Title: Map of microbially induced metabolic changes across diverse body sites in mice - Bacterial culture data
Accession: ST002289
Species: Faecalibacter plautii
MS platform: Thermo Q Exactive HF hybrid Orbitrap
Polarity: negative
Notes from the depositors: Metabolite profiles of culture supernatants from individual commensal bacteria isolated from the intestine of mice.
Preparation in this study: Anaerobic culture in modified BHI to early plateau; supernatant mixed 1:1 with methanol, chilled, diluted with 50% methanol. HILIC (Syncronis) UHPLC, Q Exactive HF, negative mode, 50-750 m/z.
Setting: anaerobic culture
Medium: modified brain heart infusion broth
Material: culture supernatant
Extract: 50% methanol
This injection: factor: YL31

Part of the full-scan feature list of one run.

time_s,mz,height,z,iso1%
614,114.934,2.0e4,-,-
615,97.931,1.3e4,-,-
619,115.897,1.0e4,-,-
622,97.931,1.4e4,-,-
622,331.106,1.1e4,-,-
622,179.055,1.1e4,-,-
623,146.927,1.1e4,-,-
623,96.969,2.0e4,-,-
623,145.931,1.2e4,-,-
624,117.919,3.8e4,-,-
624,100.926,3.2e4,-,-
624,101.941,1.6e4,-,-
625,125.873,2.4e4,-,-
625,127.870,1.4e4,-,-
625,117.924,1.1e4,-,-
625,117.055,1.0e4,-,-
629,116.035,2.5e4,-,-
629,96.969,1.7e4,-,-
629,114.934,1.6e4,-,-
630,217.864,4.0e4,-,-
630,331.106,1.3e4,-,-
631,146.927,1.1e4,-,-
634,257.818,1.1e4,-,-
635,207.836,7.7e4,1,1
636,116.035,2.6e4,1,8
636,331.106,1.1e4,-,-
638,114.934,1.3e4,-,-
639,205.839,8.2e4,-,-
639,117.919,3.2e4,-,-
641,100.926,2.0e4,-,-
642,96.969,1.5e4,-,-
642,331.107,1.1e4,-,-
645,100.926,2.0e4,-,-
649,117.919,2.7e4,-,-
650,100.926,1.8e4,-,-
652,96.969,1.2e4,-,-
653,116.035,2.3e4,-,-
654,195.810,4.2e4,-,-
654,199.804,2.7e4,-,-
654,255.821,1.6e4,-,-
654,257.818,1.5e4,-,-
654,101.941,1.1e4,-,-
655,197.807,5.0e4,-,-
657,117.928,2.7e4,1,8
657,257.818,1.5e4,-,-
657,114.934,1.5e4,-,-
661,117.928,2.7e4,-,-
661,100.926,1.8e4,-,-
665,116.035,2.3e4,-,-
666,114.934,1.1e4,-,-
669,117.928,2.7e4,-,-
669,117.919,2.7e4,-,-
669,114.934,1.0e4,-,-
670,100.926,1.5e4,-,-
673,100.926,1.8e4,-,-
675,117.928,2.5e4,-,-
676,117.919,2.8e4,-,-
680,114.934,1.2e4,-,-
683,331.106,1.0e4,-,-
686,100.926,1.7e4,-,-
686,331.106,1.1e4,-,-
688,96.960,1.3e4,-,-
692,244.847,1.1e4,-,-
693,117.919,2.8e4,-,-
693,100.926,1.5e4,-,-
694,117.928,2.6e4,-,-
696,207.836,4.1e4,-,-
697,100.926,1.7e4,-,-
702,114.934,1.1e4,-,-
707,117.919,2.9e4,-,-
708,171.946,1.3e4,-,-
709,116.035,2.4e4,-,-
709,100.926,1.8e4,-,-
